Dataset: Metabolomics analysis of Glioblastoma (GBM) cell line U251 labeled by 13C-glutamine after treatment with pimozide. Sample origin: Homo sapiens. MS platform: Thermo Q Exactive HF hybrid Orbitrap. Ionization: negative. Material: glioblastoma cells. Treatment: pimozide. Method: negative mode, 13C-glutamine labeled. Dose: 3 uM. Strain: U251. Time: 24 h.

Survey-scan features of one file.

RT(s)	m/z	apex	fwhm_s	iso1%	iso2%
386	205.840	9.4e5	4	-	-
386	132.900	9.1e5	12	-	-
386	207.837	8.7e5	4	-	-
386	209.834	3.0e5	3	-	-
386	172.831	1.8e5	5	-	-
386	100.934	1.3e6	6	-	-
386	115.921	6.1e5	6	-	-
386	191.083	2.0e5	4	-	-
386	165.019	5.1e5	8	-	-
386	171.832	3.5e5	9	-	-
386	170.833	2.7e5	8	-	-
386	105.019	2.2e5	4	-	-
386	213.880	4.4e5	17	-	-
386	431.168	1.9e5	3	-	-
387	114.056	1.8e6	4	-	-
387	230.007	7.7e5	6	-	-
387	132.954	6.1e5	7	-	-
387	158.952	5.3e5	5	-	-
387	119.073	3.9e5	3	-	-
387	134.047	3.3e5	8	-	-
387	115.040	2.9e5	2	-	-
387	369.132	2.7e5	4	-	-
387	338.943	1.7e6	7	-	-
387	340.940	7.8e5	7	20	-
387	137.892	7.0e5	11	-	-
387	147.030	6.5e5	9	-	-
387	133.052	6.3e5	9	-	-
387	158.046	5.1e5	5	-	-
387	378.974	5.0e5	8	-	-
387	176.950	4.7e5	12	-	-
387	125.873	4.2e5	4	-	-
387	132.923	4.0e5	5	-	-
387	161.045	3.7e5	8	-	-
387	195.906	3.1e5	9	-	-
387	168.991	3.0e5	5	-	-
387	264.959	3.0e5	8	-	-
387	305.963	2.9e5	7	-	-
387	213.927	2.8e5	10	-	-
387	204.033	2.6e5	4	-	-
387	542.246	2.0e5	2	-	-
387	306.959	2.0e5	1	-	-
387	138.890	1.9e5	6	-	-
387	187.109	1.9e5	2	-	-
387	253.050	1.9e5	1	-	-
387	177.903	1.8e5	3	-	-
387	191.056	1.8e5	1	-	-
387	161.842	1.5e6	12	-	-
387	187.061	2.3e5	3	-	-
387	196.902	2.0e5	2	-	-
387	202.108	1.7e5	2	-	-
387	194.038	1.8e5	5	-	-
387	245.103	1.7e5	2	-	-
387	194.906	1.7e6	9	-	-
387	225.989	6.1e5	9	-	-
387	165.836	4.9e5	9	-	-
387	215.010	2.8e5	10	-	-
387	117.019	2.6e5	12	-	-
387	72.993	2.4e5	2	-	-
387	461.178	2.0e5	2	36	-
387	357.132	2.0e5	2	-	-
387	88.988	1.7e5	2	-	-
387	121.029	2.0e5	5	-	-
388	175.953	2.3e5	3	-	-
388	160.062	2.8e5	5	-	-
388	99.926	2.7e5	8	-	-
388	263.962	4.1e5	8	-	-
388	132.030	2.3e5	3	-	-
388	330.919	1.9e5	2	-	-
388	211.930	1.6e6	10	-	-
388	300.997	7.2e5	4	-	-
388	270.897	5.4e5	10	-	-
388	312.908	2.2e5	1	-	-
388	368.882	2.1e5	2	-	-
388	314.905	1.7e5	1	-	-
388	505.988	4.2e5	26	-	-
388	320.932	3.3e5	5	-	-
388	128.999	2.8e5	2	-	-
388	302.993	2.3e5	4	-	-
388	127.001	1.9e5	1	-	-
388	393.277	1.7e5	1	-	-
388	72.943	5.8e5	5	-	-
389	182.989	1.4e6	21	3	42
389	70.946	7.5e5	5	-	-
389	268.901	6.6e5	5	-	-
389	287.911	4.8e5	3	-	-
389	238.926	2.7e5	5	-	-
389	364.889	2.7e5	3	-	-
389	130.996	2.0e5	1	-	-
389	172.958	1.7e6	4	-	-
389	259.130	1.2e6	3	13	-
389	236.929	7.5e5	5	-	-
389	232.924	6.5e5	3	-	-
389	139.985	4.9e5	2	-	-
389	154.947	4.8e5	5	-	-
389	262.060	2.5e5	2	-	-
389	173.957	1.9e5	1	-	-
389	130.889	1.9e5	4	-	-
389	128.892	1.8e5	5	-	-
390	139.051	2.8e5	2	-	-
391	279.866	2.1e5	4	-	-
391	219.045	1.4e6	3	8	-
391	181.072	4.1e5	2	-	-
391	310.061	2.4e5	3	-	-
392	305.045	3.5e5	3	-	-
392	381.073	2.5e5	1	-	-
392	379.076	3.8e5	1	-	-
393	158.939	1.9e5	1	-	-
393	628.427	1.3e6	2	-	-
393	142.975	7.1e5	3	-	-
393	780.287	4.9e5	2	-	-
393	782.285	4.4e5	2	-	-
393	564.481	2.9e5	2	-	-
393	89.970	2.2e5	2	-	-
393	704.358	1.4e6	2	-	-
393	638.413	2.2e5	1	-	-
393	259.004	2.2e5	3	-	-
393	114.894	1.5e6	3	-	-
393	132.946	9.7e5	2	-	-
393	562.483	8.1e5	2	-	-
393	264.756	6.8e5	2	-	-
393	636.416	6.8e5	2	-	-
393	237.835	4.4e5	3	-	-
393	340.728	3.0e5	2	-	-
393	87.973	2.8e5	3	-	-
393	192.863	2.5e5	2	-	-
393	683.427	2.3e5	1	-	-
393	194.860	2.1e5	2	-	-
393	609.496	2.0e5	1	-	-
393	490.549	1.9e5	1	-	-
393	776.292	1.7e5	1	-	-
394	706.355	1.6e6	2	-	-
394	188.826	1.4e6	3	-	-
394	634.419	1.4e6	2	-	-
394	708.352	1.1e6	2	-	-
394	552.496	1.0e6	2	-	-
394	702.360	8.6e5	2	-	-
394	268.792	7.7e5	2	-	-
394	710.349	7.0e5	2	-	-
394	626.430	4.6e5	2	-	-
394	340.686	4.2e5	2	-	-
394	778.290	4.1e5	2	-	-
394	270.790	3.2e5	2	-	-
394	700.363	2.9e5	2	-	-
394	344.723	2.6e5	2	-	-
394	416.658	2.5e5	1	-	-
394	418.655	2.0e5	1	-	-
394	488.551	8.3e5	2	-	-
394	266.796	6.1e5	2	-	-
394	134.943	3.8e5	2	-	-
394	263.097	3.6e5	2	-	-
394	342.725	3.5e5	2	-	-
394	784.282	2.6e5	2	-	-
394	712.346	2.5e5	2	-	-
394	414.618	5.3e5	2	-	-
394	235.837	3.4e5	3	-	-
394	140.976	3.0e5	3	-	-
394	685.426	2.1e5	2	-	-
394	611.491	2.1e5	1	-	-
394	335.050	4.7e5	2	-	-
394	239.832	3.0e5	3	-	-
394	337.047	2.9e5	2	-	-
394	122.926	2.8e5	3	-	-
394	255.996	2.8e5	1	-	-
394	612.453	2.3e5	1	-	-
394	329.929	2.3e5	1	-	-
394	327.931	3.2e5	1	-	-
394	690.380	3.3e5	1	-	-
394	688.383	2.6e5	1	-	-
395	464.587	1.2e6	1	-	-
395	540.516	9.3e5	1	-	-
395	542.514	7.6e5	1	-	-
395	538.520	6.8e5	1	-	-
395	253.999	5.9e5	2	-	-
395	614.451	5.1e5	1	-	-
395	544.511	4.3e5	1	-	-
395	616.447	4.2e5	1	-	-
395	618.445	2.9e5	1	-	-
395	536.523	2.3e5	1	-	-
395	692.378	2.1e5	1	-	-
395	320.717	1.7e6	1	-	-
395	466.585	1.4e6	1	-	-
395	244.787	1.4e6	1	-	-
395	394.650	1.1e6	1	-	-
395	468.582	1.1e6	1	-	-
395	388.658	9.0e5	1	-	-
395	462.590	6.0e5	1	-	-
395	470.579	5.2e5	1	-	-
395	396.647	4.1e5	1	-	-
395	322.715	4.1e5	1	-	-
395	216.043	1.7e5	1	-	-
395	240.793	1.8e6	1	-	-
395	450.611	7.0e5	1	-	-
395	448.614	6.9e5	1	-	-
395	452.608	4.5e5	1	-	-
395	378.675	4.4e5	1	-	-
395	246.784	4.3e5	1	-	-
395	524.543	3.9e5	1	-	-
395	526.540	3.4e5	1	-	-
395	522.546	2.8e5	1	-	-
395	127.001	2.1e5	3	-	-
395	600.474	1.9e5	1	-	-
395	298.751	1.5e6	1	-	-
395	170.855	1.2e6	1	-	-
395	374.681	9.2e5	1	-	-
395	376.678	8.8e5	1	-	-
395	304.743	7.4e5	1	-	-
395	372.684	4.1e5	1	-	-
395	432.640	4.1e5	1	-	-
395	434.637	3.6e5	1	-	-
395	436.634	3.2e5	1	-	-
395	508.569	2.0e5	1	-	-
395	306.740	1.7e5	1	-	-
395	226.816	1.6e6	1	-	-
395	224.819	1.3e6	1	-	-
395	228.813	7.9e5	1	-	-
395	358.707	7.4e5	1	-	-
395	360.704	6.5e5	1	-	-
395	362.701	3.5e5	1	-	-
395	356.710	3.0e5	1	-	-
395	172.852	1.9e5	1	-	-
395	286.772	1.6e6	1	-	-
395	282.777	1.3e6	1	-	-
395	104.954	1.0e6	3	-	-
395	288.769	6.8e5	1	-	-
395	340.736	2.8e5	1	-	-
395	416.666	2.7e5	1	-	-
395	418.663	2.6e5	1	-	-
395	230.810	2.3e5	1	-	-
395	420.660	1.8e5	1	-	-
395	342.733	6.2e5	1	-	-
395	344.730	5.4e5	1	-	-
395	116.972	3.8e5	3	-	-
395	402.689	2.2e5	1	-	-
395	400.692	2.2e5	1	-	-
395	346.727	2.1e5	1	-	-
396	272.794	5.4e5	2	-	-
396	270.797	1.7e6	2	-	-
396	324.762	3.6e5	2	-	-
396	386.714	2.2e5	2	-	-
396	214.836	2.8e5	2	-	-
396	266.803	1.6e6	2	-	-
396	212.839	1.3e6	2	-	-
396	326.759	7.0e5	2	-	-
396	328.756	5.3e5	2	-	-
396	156.878	2.7e5	2	-	-
396	384.718	2.2e5	1	-	-
396	330.753	2.2e5	2	-	-
397	119.947	3.0e5	3	-	-
398	164.012	2.3e5	3	-	-
398	121.033	2.0e5	4	-	-
398	169.029	1.8e5	3	-	-
398	87.972	1.8e5	3	-	-
399	195.976	1.7e5	2	-	-
399	212.023	1.2e6	2	-	-
399	238.926	2.3e5	1	-	-
399	102.020	7.3e5	6	-	-
399	131.035	5.7e5	7	-	-
399	236.929	4.8e5	1	-	-
399	115.921	3.1e5	1	-	-
399	105.019	2.9e5	5	-	-
399	99.926	2.6e5	4	-	-
399	266.950	1.9e5	1	-	-
400	172.958	1.1e6	1	-	-
400	144.030	7.8e5	6	-	-
400	105.038	5.6e5	2	-	-
400	268.901	4.8e5	1	-	-
400	270.897	2.6e5	1	-	-
400	300.997	2.4e5	1	-	-
400	166.833	1.3e6	2	-	-
400	174.954	1.3e6	1	-	-
400	145.014	1.2e6	2	-	-
400	100.934	5.8e5	1	-	-
400	232.924	5.1e5	1	-	-
400	287.911	3.4e5	1	-	-
400	154.947	3.4e5	1	-	-
400	289.907	3.0e5	1	-	-
400	176.950	2.2e5	1	-	-
400	130.993	2.1e5	1	-	-
400	224.989	1.7e6	1	10	-
400	209.934	1.6e6	1	-	-
400	135.895	1.5e6	2	-	-
400	287.052	1.5e6	1	-	-
400	161.842	9.4e5	1	-	-
400	211.930	9.1e5	1	-	-
400	194.906	9.1e5	1	-	-
400	302.966	8.1e5	1	18	43
400	180.067	7.2e5	2	-	-
400	182.989	7.2e5	4	-	-
400	290.904	6.5e5	1	-	-
400	191.105	5.8e5	2	-	-
400	101.024	4.8e5	3	-	-
400	158.082	4.5e5	6	-	-
400	234.920	3.5e5	1	-	-
400	151.874	3.4e5	2	-	-
400	96.969	3.1e5	1	-	-
400	114.056	3.0e5	1	-	-
400	213.880	2.8e5	1	-	-
400	194.989	2.7e5	2	-	-
400	366.885	2.7e5	1	-	-
400	364.889	2.7e5	1	-	-
400	111.020	2.7e5	2	-	-
400	132.030	2.5e5	1	-	-
400	299.819	2.3e5	1	-	-
400	167.018	2.2e5	2	-	-
400	148.024	2.2e5	1	-	-
400	158.046	2.0e5	2	-	-
400	362.933	1.9e5	0	-	-
400	252.994	1.7e5	2	-	-
400	278.054	1.1e6	2	11	33
400	112.040	1.1e6	1	-	-
400	116.035	6.5e5	8	-	-
400	129.019	6.4e5	3	-	-
400	177.050	5.6e5	1	-	-
400	152.047	5.0e5	1	-	-
400	228.010	5.0e5	1	-	-
400	335.797	4.0e5	1	-	-
400	333.799	3.7e5	1	-	-
400	145.051	3.7e5	6	-	-
400	168.991	3.5e5	1	-	-
400	297.823	2.8e5	1	-	-
400	204.051	2.5e5	1	-	-
400	277.051	2.4e5	1	-	-
400	246.937	2.3e5	1	-	-
400	190.018	1.2e6	1	20	-
400	275.053	7.4e5	8	-	-
400	177.041	6.9e5	1	-	-
400	157.863	6.8e5	2	-	-
400	154.869	6.2e5	2	-	-
400	162.041	5.3e5	1	-	-
400	114.020	4.7e5	1	-	-
400	88.040	3.6e5	1	-	-
400	188.057	3.5e5	1	-	-
400	169.834	3.3e5	1	-	-
400	167.836	2.7e5	1	-	-
400	112.999	2.4e5	8	-	-
400	171.832	2.2e5	1	-	-
400	333.059	1.8e5	1	-	-
400	132.900	6.8e5	2	-	-
400	175.839	6.4e5	3	-	-
400	137.892	4.6e5	2	-	-
400	156.866	4.0e5	2	-	-
400	205.840	3.5e5	3	-	-
400	207.837	3.3e5	3	-	-
400	170.848	2.8e5	2	-	-
400	160.062	2.6e5	2	-	-
400	129.056	2.0e5	13	-	-
400	176.837	1.7e6	3	-	-
400	88.004	1.1e6	5	-	-
400	203.799	1.1e6	5	-	-
400	146.046	4.2e5	5	-	-
400	202.802	3.4e5	4	-	-
400	165.019	3.0e5	10	-	-
400	184.985	3.0e5	2	-	-
400	177.837	2.0e5	1	-	-
400	131.045	1.8e5	3	-	-
401	75.009	9.7e5	13	-	-
401	142.051	8.9e5	7	-	-
401	100.040	2.8e5	4	-	-
401	231.999	2.7e5	2	-	-
401	611.146	1.7e5	2	-	-
401	87.009	5.6e5	12	-	-
401	116.929	1.1e6	11	-	-
401	181.837	5.6e5	4	-	-
401	178.834	2.3e5	2	-	-
401	159.066	1.9e5	4	-	-
401	179.841	6.7e5	5	-	-
401	183.834	1.9e5	1	-	-
401	188.000	2.2e5	2	-	-
402	177.971	3.6e5	2	-	-
402	616.162	1.9e5	4	-	-
402	132.954	5.8e5	9	-	-
402	99.020	2.2e5	7	-	-
402	244.877	2.1e5	3	-	-
402	69.009	2.7e5	12	-	-
403	130.087	3.0e5	12	-	-
403	242.078	2.9e5	4	-	-
403	116.072	1.9e5	11	-	-
403	234.850	3.5e5	4	-	-
403	144.924	2.8e5	9	-	-
403	215.010	3.5e5	11	-	-
403	286.911	1.9e5	4	-	-
404	232.854	4.9e5	4	-	-
404	215.877	1.8e5	3	-	-
404	259.004	9.8e5	4	6	-
404	213.880	4.3e5	5	-	-
404	91.004	7.6e5	17	-	-
404	115.040	1.9e5	11	-	-
405	261.812	1.4e6	7	-	-
405	219.845	1.3e6	7	-	-
405	315.833	3.7e5	6	-	-
406	253.827	1.8e6	7	-	-
406	221.842	8.2e5	7	-	-
406	260.815	7.0e5	7	-	-
406	245.043	5.4e5	3	-	-
406	187.043	2.3e5	9	-	-
406	162.041	7.2e5	4	-	-
406	317.830	3.1e5	6	-	-
407	89.024	1.6e6	11	-	-
407	383.114	2.8e5	2	16	-
407	315.093	2.2e5	3	-	-
